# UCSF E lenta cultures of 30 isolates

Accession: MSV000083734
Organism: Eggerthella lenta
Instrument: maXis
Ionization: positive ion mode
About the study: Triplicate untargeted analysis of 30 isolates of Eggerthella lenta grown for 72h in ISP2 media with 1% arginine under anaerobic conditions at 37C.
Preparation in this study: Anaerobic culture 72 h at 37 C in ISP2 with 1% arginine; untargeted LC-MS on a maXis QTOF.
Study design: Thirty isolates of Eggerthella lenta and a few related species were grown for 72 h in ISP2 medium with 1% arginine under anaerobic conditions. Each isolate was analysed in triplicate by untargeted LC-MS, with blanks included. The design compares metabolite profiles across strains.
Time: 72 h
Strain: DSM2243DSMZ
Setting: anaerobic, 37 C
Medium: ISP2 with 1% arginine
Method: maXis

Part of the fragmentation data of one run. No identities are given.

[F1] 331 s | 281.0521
above 50% of base peak | 281.0508 / 266.9978 / 248.9886
20-50% | 265.0211 / 279.1212 / 225.0452
5-20% | 279.1542 / 192.9819 / 176.9872 / 269.0010 / 123.0411 / 221.1170 / 226.0405 / 123.0765 / 210.9997 / 193.0841 / 223.0924 / 232.0493 / 83.0869 / 191.0008 / 97.0997 / 223.0356 / 247.2448 / 167.0775 / 97.0654 / 99.0801 / 267.9988 / 243.1409 / 266.9510 / 125.0941 / 149.0319 / 189.9910 / 235.0053 / 254.9630 / 203.0730 / 209.1169

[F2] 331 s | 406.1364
above 50% of base peak | 225.0413 / 223.0649 / 207.0333
20-50% | 223.0370 / 191.0031 / 297.0817 / 248.9905
5-20% | 167.0585 / 299.0665 / 224.0621 / 209.0349 / 267.0009 / 281.0535 / 283.0330 / 113.0573 / 226.0467 / 298.0837 / 208.0335 / 300.0742 / 149.0441 / 322.9511 / 265.0207 / 285.0319 / 133.0632 / 216.0071 / 355.0909 / 134.9589 / 301.0627 / 192.9891 / 150.0005 / 164.9850 / 132.0976 / 243.0089 / 223.0086 / 277.9129 / 99.1186

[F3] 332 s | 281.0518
above 50% of base peak | 281.0524 / 266.9971
20-50% | 248.9915 / 191.0022 / 265.0230 / 205.0162 / 279.1548 / 223.0332
5-20% | 149.0204 / 247.2487 / 167.1424 / 225.0404 / 227.0335 / 279.2346 / 157.0206 / 111.1140 / 143.0825 / 268.9110 / 203.0336 / 195.0767 / 189.0615 / 239.1318 / 141.0908 / 111.0808 / 113.0586 / 209.0093 / 188.0234 / 229.0742 / 278.9988 / 139.1150 / 202.9991 / 218.8709 / 250.0003 / 268.0055 / 145.1014 / 150.0237

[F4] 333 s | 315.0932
above 50% of base peak | 225.0441 / 223.0645 / 207.0323
20-50% | 191.0008 / 299.0645 / 209.0129 / 224.0654 / 208.0355
5-20% | 192.0016 / 226.0439 / 281.0543 / 283.0293 / 210.0110 / 266.9955 / 248.9870 / 300.0654 / 227.0385 / 265.0234
below 5% | 205.0199 / 211.0116 / 164.9845 / 193.0039 / 188.9905 / 301.0639 / 160.9495 / 162.9668 / 285.0128 / 165.9841 / 282.0546 / 268.0131 / 133.0140 / 249.9846 / 250.9832 / 151.0227

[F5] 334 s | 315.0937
above 50% of base peak | 223.0640 / 225.0439 / 207.0332
20-50% | 191.0017 / 299.0626
5-20% | 226.0437 / 224.0649 / 209.0121 / 192.0009 / 281.0525 / 300.0620 / 227.0353 / 208.0335 / 248.9906 / 265.0189 / 210.0118
below 5% | 283.0286 / 282.0553 / 301.0600 / 211.0110 / 180.9790 / 178.9674 / 196.9757 / 194.9975 / 267.0007 / 313.1669 / 151.0222 / 285.0337 / 297.0840 / 189.0209 / 101.0593 / 162.9715 / 228.0263

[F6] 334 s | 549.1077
above 50% of base peak | 549.1088
20-50% | 547.0671 / 371.0621 / 109.1004 / 166.0983
5-20% | 85.1042 / 220.9738 / 456.0255 / 532.0060 / 311.1818 / 133.9762 / 229.0641 / 115.9574 / 209.0781 / 371.1656 / 373.2720 / 283.9758 / 185.0900 / 281.1371 / 95.0092 / 123.1183 / 227.0780 / 373.1173 / 267.1187 / 318.9039 / 528.3224 / 529.3727 / 133.0848 / 391.2874 / 473.2964 / 518.9860 / 547.3641 / 523.9594 / 123.0783 / 155.0548 / 233.1517

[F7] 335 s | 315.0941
above 50% of base peak | 223.0650 / 225.0434 / 207.0332
20-50% | 299.0605 / 191.0013 / 224.0638
5-20% | 281.0516 / 209.0126 / 226.0438 / 208.0317 / 248.9853 / 227.0408 / 210.0121 / 283.0346 / 300.0626 / 282.0497 / 301.0659 / 192.0026 / 133.0120
below 5% | 192.9965 / 178.9641 / 194.9913 / 266.9968 / 205.0200 / 118.9960 / 192.9794 / 181.0813 / 265.0158 / 313.1603

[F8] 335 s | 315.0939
above 50% of base peak | 225.0434 / 223.0635 / 207.0330
20-50% | 191.0019 / 209.0130 / 299.0612 / 224.0634
5-20% | 281.0519 / 226.0435 / 227.0375 / 192.0013 / 283.0280 / 300.0664 / 208.0295 / 248.9868 / 301.0625
below 5% | 162.9697 / 267.0027 / 118.9994 / 265.0194 / 223.0303 / 109.1070 / 164.9873 / 133.0122 / 151.0221 / 195.9903 / 228.0224 / 284.0306

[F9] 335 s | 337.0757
above 50% of base peak | 337.0765
5-20% | 299.0635 / 281.0505 / 335.1977 / 209.0744 / 174.0888 / 265.0189 / 98.9776 / 107.0835 / 277.1383 / 155.1082 / 149.0615 / 122.0321 / 196.0820 / 193.0846 / 223.0472 / 282.0541 / 192.1209 / 253.0866 / 103.0749 / 173.1317 / 184.1064 / 188.9686 / 305.2431 / 335.0847 / 169.0169 / 123.1139 / 121.1029 / 192.0374 / 192.1502 / 295.1824 / 110.9769 / 285.1718 / 298.0826 / 196.9764 / 249.1528

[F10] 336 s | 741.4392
above 50% of base peak | 741.4389
5-20% | 737.4941 / 739.4786 / 181.0863 / 738.5366 / 99.0772 / 444.0320 / 430.0810 / 155.9744 / 487.0726 / 227.0935 / 123.0407 / 209.1182 / 347.8377 / 524.1373 / 739.5417 / 245.0618 / 472.2169 / 351.1996 / 110.0726
below 5% | 91.0524 / 207.0934 / 218.0810 / 411.0965 / 150.0640 / 252.0833 / 255.1268 / 125.0556 / 327.9791 / 190.9649 / 288.1443 / 739.3764 / 557.2790 / 669.2333 / 141.0593 / 171.0970

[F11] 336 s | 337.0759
above 50% of base peak | 337.0759
5-20% | 299.0660 / 123.0398 / 335.1847 / 123.0760 / 115.0773 / 335.2732 / 225.0436 / 175.1272 / 82.0325 / 335.2254 / 265.0182 / 215.0398 / 223.0989 / 293.0904
below 5% | 181.0854 / 268.0065 / 211.1503 / 109.0253 / 183.0380 / 249.1783 / 107.0520 / 297.0991 / 179.0304 / 186.0322 / 266.0386 / 319.1549 / 139.0351 / 187.1474 / 139.0139 / 237.1107 / 291.1246 / 187.0622 / 243.0970 / 188.0182 / 241.1202

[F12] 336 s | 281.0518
above 50% of base peak | 281.0484 / 266.9995 / 191.0017 / 248.9901 / 207.0348
20-50% | 265.0179 / 225.0432 / 205.0197 / 227.0168 / 85.0661 / 109.0982 / 279.1273
5-20% | 197.0158 / 77.0083 / 151.0280 / 210.0208 / 136.0635 / 265.0528 / 211.9939 / 268.9940 / 174.1043 / 185.1542 / 266.0158 / 203.0065 / 222.0898 / 268.0023 / 196.1198 / 149.1236 / 153.0118 / 192.9864 / 209.0120 / 179.1018 / 189.1657 / 206.0152 / 97.0642 / 123.0455

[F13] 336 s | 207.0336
above 50% of base peak | 191.0002 / 207.0336
5-20% | 149.0455 / 133.0110 / 151.0257 / 192.0033 / 162.9722 / 115.0062 / 175.0824 / 133.1010 / 149.1034 / 119.9960 / 100.9706 / 164.9864 / 131.0830 / 129.0171 / 190.8733 / 192.9420 / 177.9566 / 189.0214 / 194.9675 / 137.0119 / 84.9596
below 5% | 118.9986 / 105.0663 / 178.9567

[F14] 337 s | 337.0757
above 50% of base peak | 337.0776
5-20% | 299.0648 / 335.1448 / 223.0382 / 335.2198 / 166.9742 / 125.0214 / 186.1243 / 179.0997 / 121.0614 / 207.0969 / 228.0169 / 169.0954 / 226.9156
below 5% | 175.0328 / 207.0033 / 138.0726 / 191.1070 / 219.0879 / 265.1407 / 189.0335 / 248.9475 / 207.0584 / 209.1115 / 282.0566 / 97.1015 / 162.9184 / 279.2038 / 123.1139 / 233.0777 / 99.0469 / 142.0995 / 151.0782 / 169.1620 / 238.0114 / 300.0610

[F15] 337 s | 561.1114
above 50% of base peak | 561.1122
5-20% | 132.1042 / 223.0659 / 111.0812 / 268.1345 / 341.0829 / 357.1721 / 138.0490 / 361.1826 / 559.1137 / 157.0158 / 265.1451 / 215.0903 / 411.1068 / 558.3040 / 79.0531 / 266.0929 / 371.0588 / 165.0911 / 283.0489 / 302.0533
below 5% | 96.0580 / 197.0734 / 338.0750 / 374.0332 / 502.2547 / 295.2775 / 357.0662 / 254.1427 / 147.0677 / 358.0680 / 427.0431 / 130.0618 / 85.0576 / 140.0096 / 140.0699

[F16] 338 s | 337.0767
above 50% of base peak | 337.0765
5-20% | 335.1713 / 299.0617 / 209.0803 / 300.0711 / 200.0882 / 193.0804 / 137.0568 / 335.2099
below 5% | 163.0764 / 107.0476 / 321.1721 / 335.2541 / 155.1161 / 97.0675 / 116.9293 / 126.0535 / 86.0965 / 97.0246 / 99.0827 / 136.0467 / 201.9784 / 84.0878 / 167.1451 / 214.8270 / 183.0984 / 221.0313 / 151.1546 / 166.0566 / 84.8794 / 223.0401 / 251.1258 / 219.1320 / 223.1008 / 230.9950 / 148.9903

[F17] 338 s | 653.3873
above 50% of base peak | 653.3853
5-20% | 650.4576 / 649.4503
below 5% | 153.0561 / 209.0695 / 137.0613 / 253.1029 / 650.3139 / 258.1061 / 321.2318 / 465.0374 / 253.0228 / 427.0549 / 403.1989 / 337.0673 / 115.0872 / 203.1463 / 243.0839 / 101.0599 / 325.1709 / 113.0601 / 279.0001 / 492.2615 / 553.3757 / 133.9780 / 183.0577 / 184.0699 / 311.1427 / 312.1287 / 178.9575 / 415.4850 / 235.1918 / 281.0192 / 305.1757 / 439.0832 / 471.2280

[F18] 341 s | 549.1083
above 50% of base peak | 549.1082
below 5% | 547.3649 / 417.0405 / 445.0669 / 319.2261 / 251.1042 / 341.1617 / 547.0565 / 468.7783 / 526.4869 / 430.2943 / 124.0489 / 546.7969 / 204.1438 / 226.0803 / 531.0793 / 79.0512 / 379.1887 / 456.7445 / 109.1000 / 273.2431 / 283.0500 / 349.0345 / 107.0861 / 139.0059 / 354.1904 / 123.1195 / 150.0603 / 276.9988 / 428.0652 / 355.4083 / 449.0391 / 183.1405 / 223.0652 / 248.8989 / 251.1322

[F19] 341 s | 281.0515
above 50% of base peak | 267.0023 / 248.9864 / 265.0211 / 191.0024
20-50% | 192.9847 / 149.0229 / 202.9966 / 279.1190 / 227.0263 / 225.0496 / 205.0148 / 279.1611
5-20% | 207.1363 / 267.9905 / 119.0843 / 111.0861 / 131.0336 / 113.0610 / 155.1395 / 165.0948 / 132.9612 / 98.0591 / 135.0626 / 163.0429 / 121.1028 / 196.9897 / 95.0809 / 169.0110 / 192.0705 / 209.1902 / 223.0922 / 110.0713 / 175.9793 / 210.9874 / 211.0193 / 265.2538

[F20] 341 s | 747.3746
above 50% of base peak | 747.3729
5-20% | 211.0792 / 195.0840 / 537.3055
below 5% | 251.1315 / 534.2725 / 161.0963 / 715.3442 / 137.0578 / 518.2857 / 517.2722 / 299.1088 / 357.1550 / 283.1137 / 584.2603 / 292.0950 / 691.3205 / 211.1029 / 519.3032 / 461.2162 / 125.0959 / 730.3777 / 225.0953 / 310.0837 / 184.1571 / 377.1055 / 410.1513 / 447.1944 / 535.2844 / 347.1352 / 520.3002 / 583.2446 / 243.0418 / 253.0707 / 521.3401 / 179.0672

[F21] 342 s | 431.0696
above 50% of base peak | 429.3220 / 355.0674
20-50% | 344.9715 / 311.2939 / 357.0644 / 316.9298 / 356.0802
5-20% | 312.2993 / 346.9770 / 113.0593 / 127.0737 / 371.1029 / 123.0821 / 92.0557 / 137.0574 / 223.0378 / 109.0640 / 136.0868 / 316.1675 / 123.0527 / 268.9977 / 280.0140 / 417.0395 / 82.0800 / 179.0967 / 123.0670 / 83.0876 / 251.9645 / 80.0618 / 207.0949 / 281.0578 / 355.1305 / 97.0671 / 151.0202 / 183.1870 / 277.1108

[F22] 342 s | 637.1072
above 50% of base peak | 637.1086
below 5% | 477.0017 / 209.0570 / 634.3252 / 297.2787 / 371.0526 / 239.0914 / 123.0884 / 209.0781 / 281.1372 / 493.2369 / 148.0691 / 86.0974 / 235.1268 / 221.1128 / 334.2192 / 386.1413 / 140.0676 / 321.2118 / 112.9923 / 173.1174 / 329.1612 / 616.2708 / 116.9855 / 273.1031 / 635.3158 / 97.0625 / 143.0681 / 193.0873 / 211.0801 / 230.0664 / 247.1871 / 285.1813 / 85.9468 / 117.0727 / 235.0562

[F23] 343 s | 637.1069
above 50% of base peak | 637.1078
5-20% | 137.0567 / 80.0222 / 339.1465
below 5% | 135.1187 / 165.0523 / 534.2375 / 505.7254 / 455.0201 / 393.1842 / 448.2429 / 635.4066 / 147.0116 / 187.9674 / 507.5481 / 195.0370 / 427.0644 / 185.0867 / 197.0526 / 293.1388 / 191.0093 / 279.1554 / 108.9984 / 140.0659 / 187.0276 / 361.1684 / 377.2323 / 469.2642 / 565.0649 / 85.0624 / 97.0649 / 194.0054 / 342.0162 / 561.0302 / 220.1809 / 385.2546

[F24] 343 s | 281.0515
above 50% of base peak | 248.9884 / 281.0494
20-50% | 267.0012 / 265.0218 / 190.9987
5-20% | 249.9868 / 279.1661 / 187.9902 / 266.0298 / 159.0878 / 247.2582 / 111.0775 / 261.1107 / 112.9943 / 153.0546 / 205.0127 / 192.0011 / 205.0783 / 223.0385 / 206.0189 / 210.1352 / 177.1623 / 207.0320 / 99.0803 / 176.9812 / 213.1867 / 165.0540 / 227.0571 / 225.0440 / 149.0945 / 111.1190 / 155.1580 / 112.0194 / 119.0908 / 188.9836 / 203.1033

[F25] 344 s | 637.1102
above 50% of base peak | 637.1071
5-20% | 505.2302 / 99.0456 / 322.1821 / 351.1448 / 503.7328 / 635.3456 / 97.0597
below 5% | 353.2024 / 143.0991 / 272.1292 / 345.1504 / 565.0579 / 283.1182 / 567.0590 / 321.1465 / 321.2418 / 93.0685 / 138.9966 / 179.0695 / 207.0558 / 328.0359 / 101.0591 / 413.1610 / 511.2644 / 608.3881 / 237.1438 / 164.0740 / 222.0178 / 398.1724 / 634.3352 / 235.1299 / 259.1280 / 357.1506 / 495.2232 / 633.3227

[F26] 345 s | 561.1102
above 50% of base peak | 561.1135
below 5% | 223.0623 / 209.0291 / 226.0427 / 480.3129 / 281.0551 / 295.1196 / 157.0164 / 281.0170 / 480.3537 / 559.2188 / 136.0450 / 230.0711 / 311.0139 / 483.3228 / 139.0597 / 97.0662 / 105.0298 / 136.0843 / 225.0468 / 559.3042 / 559.1443 / 223.0954 / 230.0420 / 525.2756 / 255.1180 / 309.1683 / 109.1006 / 121.0613 / 95.0463 / 181.0897 / 193.0880 / 211.0911 / 280.0512 / 302.0617 / 96.9964

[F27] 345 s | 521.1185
above 50% of base peak | 223.0648 / 207.0336
20-50% | 225.0443 / 299.0621
5-20% | 281.0501 / 191.0018 / 208.0347 / 300.0660 / 224.0641 / 209.0115 / 519.3223 / 192.0019 / 266.9988 / 209.0283 / 265.0214 / 248.9896 / 227.0187 / 518.3130 / 283.0270 / 226.0423
below 5% | 282.0569 / 227.0402 / 283.2610 / 291.1655 / 210.9893 / 297.0839 / 218.9497 / 498.4914 / 164.9870 / 345.9899 / 450.0447 / 267.1232 / 108.0860 / 301.0594 / 485.2350 / 175.9774

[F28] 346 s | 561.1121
above 50% of base peak | 561.1108
below 5% | 223.0637 / 225.0649 / 211.0948 / 99.0798 / 299.0774 / 127.1139 / 499.2299 / 313.1339 / 149.9978 / 191.0016 / 224.0690 / 300.0644 / 149.0481 / 329.1601 / 174.0963 / 174.9822 / 301.0570 / 127.0378 / 178.0783 / 183.0786 / 209.0357 / 339.0740 / 403.2579 / 260.9923 / 427.0594 / 429.0547 / 153.0201 / 233.1952 / 269.1335 / 347.1998 / 558.8444 / 158.0910 / 302.8396 / 113.0610 / 207.0001

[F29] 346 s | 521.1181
above 50% of base peak | 225.0428 / 223.0643 / 207.0339 / 299.0654 / 190.9992
20-50% | 224.0643 / 209.0083 / 300.0648 / 281.0488
5-20% | 226.0445 / 123.0427 / 209.0317 / 208.0327 / 420.0188 / 283.0301 / 137.0986 / 227.0399 / 518.3728 / 248.9914 / 467.6559 / 498.5025 / 415.0417 / 344.9954 / 283.0610 / 519.2563 / 282.0472 / 99.0437 / 97.0648 / 116.9873 / 157.0445 / 519.3983 / 205.0079 / 126.0584 / 155.0792 / 451.4870 / 120.0336

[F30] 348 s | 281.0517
above 50% of base peak | 281.0495 / 266.9968 / 265.0250 / 248.9886 / 125.0304 / 209.0066 / 279.1966
20-50% | 269.0035 / 205.0126 / 219.1050 / 225.0541 / 225.0008 / 198.0155 / 205.0867 / 214.0163 / 279.1652 / 105.0345 / 190.9995 / 183.9737 / 212.9916 / 193.1197 / 151.0894 / 207.0298 / 84.0808 / 123.1276 / 188.9728 / 190.0616 / 214.9834 / 185.0947 / 223.0269 / 267.9934
5-20% | 161.0968 / 189.9928 / 179.0766 / 206.9832 / 210.0061

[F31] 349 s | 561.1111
above 50% of base peak | 561.1111
5-20% | 101.0594
below 5% | 270.1411 / 121.0573 / 209.0255 / 558.2864 / 225.0755 / 224.0656 / 357.1191 / 559.2429 / 223.0179 / 369.2228 / 370.1195 / 225.0563 / 299.0654 / 263.0645 / 197.0214 / 264.1222 / 307.1950 / 313.1281 / 319.1410 / 137.0615 / 339.0750 / 320.1819 / 431.2015 / 486.2848 / 226.0564 / 134.9984 / 223.0958 / 233.1216 / 353.6980 / 179.1105 / 409.2405 / 559.4113 / 153.9594 / 293.1697

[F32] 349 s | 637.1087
above 50% of base peak | 637.1081
5-20% | 635.3609 / 634.2739 / 155.0643 / 200.0515 / 139.0050 / 207.1349 / 462.9982 / 202.1686 / 205.0016 / 381.1916 / 430.1616 / 89.0216 / 122.0691 / 319.0594 / 343.0620 / 251.1221
below 5% | 171.1151 / 310.1722 / 562.2022 / 164.1161 / 281.1296 / 376.2474 / 168.0056 / 181.0852 / 393.1978 / 123.0822 / 235.1316 / 253.0389 / 584.0994 / 117.0814 / 125.0727 / 225.9894 / 237.0754 / 278.1438 / 337.0816

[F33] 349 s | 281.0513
above 50% of base peak | 281.0555 / 279.1234 / 265.0238 / 248.9899 / 267.0048 / 107.0873 / 190.9998 / 178.9971 / 205.0171
20-50% | 206.0106 / 268.9902 / 167.9244 / 95.0483 / 194.9905 / 113.0922 / 135.1043 / 97.0988 / 109.0976 / 197.0108 / 173.1311 / 225.0469 / 210.0721 / 279.1655 / 238.0892 / 267.9968 / 227.0483 / 209.0084 / 223.0912 / 247.2347 / 205.0862 / 223.0285 / 159.0115 / 135.0754 / 250.9829 / 264.9505 / 160.9920

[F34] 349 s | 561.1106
above 50% of base peak | 561.1124
below 5% | 224.0657 / 301.0607 / 197.1162 / 109.0631 / 239.1286 / 300.0637 / 119.0739 / 257.1241 / 449.1133 / 123.0411 / 559.1370 / 433.2065 / 181.0874 / 309.0560 / 346.1801 / 411.1021 / 140.0123 / 167.0424 / 95.0478 / 236.1274 / 298.0808 / 341.1653 / 115.0731 / 102.1121 / 123.0832 / 207.1050 / 211.0982 / 302.1145 / 404.2380 / 157.0888 / 193.0870 / 356.9976 / 85.0622 / 170.1288 / 303.0512

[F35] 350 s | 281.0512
above 50% of base peak | 281.0492 / 248.9867 / 266.9937
20-50% | 203.0005 / 130.0942 / 226.0406 / 263.1372 / 159.1199
5-20% | 267.9926 / 210.0148 / 210.0738 / 265.0124 / 191.0122 / 95.0813 / 266.0063 / 194.9926 / 219.1026 / 272.9331 / 221.1158 / 225.0401 / 115.0748 / 150.0101 / 109.0975 / 207.0231 / 208.0250 / 76.0280 / 149.0210 / 178.9998 / 268.9776 / 105.0455 / 162.9677 / 221.0732 / 198.0258 / 97.0674 / 121.0283 / 178.9627

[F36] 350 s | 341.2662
above 50% of base peak | 341.2686
5-20% | 150.9793 / 283.0394 / 223.0621 / 93.0699 / 139.1061 / 155.0176 / 191.9984 / 208.1060 / 97.1004 / 321.2934 / 138.0634 / 123.0427 / 125.0150 / 177.0897 / 187.0982 / 81.0721 / 95.0429 / 101.0581 / 110.9756 / 192.9291 / 282.2874 / 75.0440 / 121.1015 / 151.1496 / 247.0562 / 303.2676 / 130.9852 / 234.1452 / 339.1850 / 228.9849 / 125.1022 / 141.0701 / 245.0151 / 204.0861 / 279.0814

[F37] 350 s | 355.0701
above 50% of base peak | 355.0727 / 285.0113
5-20% | 268.9758 / 287.0089 / 267.0037 / 331.3019 / 353.1439 / 181.0836 / 183.0591 / 167.1269 / 286.0016 / 314.2954 / 206.9988 / 137.0589 / 95.0353 / 109.0667 / 114.0764 / 165.0928 / 89.0578 / 200.9841 / 113.0563 / 99.0418 / 221.1162 / 111.0816 / 97.0998 / 220.9352 / 324.0534 / 99.0641 / 165.0593 / 181.1551 / 192.9790 / 299.0550 / 312.1292 / 352.9197 / 75.0251 / 125.0935

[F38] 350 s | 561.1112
above 50% of base peak | 561.1099
below 5% | 123.0424 / 115.0757 / 221.1153 / 137.0589 / 168.0316 / 475.0272 / 504.2555 / 97.0574 / 147.1201 / 433.5195 / 268.1203 / 559.3287 / 113.0630 / 143.0738 / 207.0419 / 295.1625 / 451.3714 / 168.0633 / 168.9923 / 187.0302 / 193.0667 / 224.0715 / 282.2764 / 358.0785 / 393.0367 / 559.1302 / 140.0687 / 172.0552 / 233.0446 / 299.0495 / 303.1485 / 223.0623 / 283.0225 / 244.1310 / 286.0591

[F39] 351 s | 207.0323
above 50% of base peak | 207.0347 / 191.0011
20-50% | 153.0012 / 115.9578 / 112.9913 / 164.9837 / 192.0008 / 185.0992 / 151.0235 / 162.9678 / 186.0083 / 133.0128
5-20% | 192.9911 / 143.9925

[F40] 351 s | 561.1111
above 50% of base peak | 561.1105
below 5% | 357.0706 / 207.0288 / 299.0685 / 301.0526 / 559.3112 / 341.0799 / 188.9659 / 283.0294 / 139.0727 / 559.2642 / 351.2270 / 307.1534 / 557.2891 / 300.0716 / 163.1066 / 275.1323 / 84.0893 / 110.0718 / 389.6718 / 463.9908 / 211.0937 / 225.0582 / 226.0403 / 119.0414 / 155.9165 / 208.1039 / 212.9157 / 271.1163 / 129.0750 / 318.9207 / 139.0076 / 153.0925 / 181.1164 / 559.1385
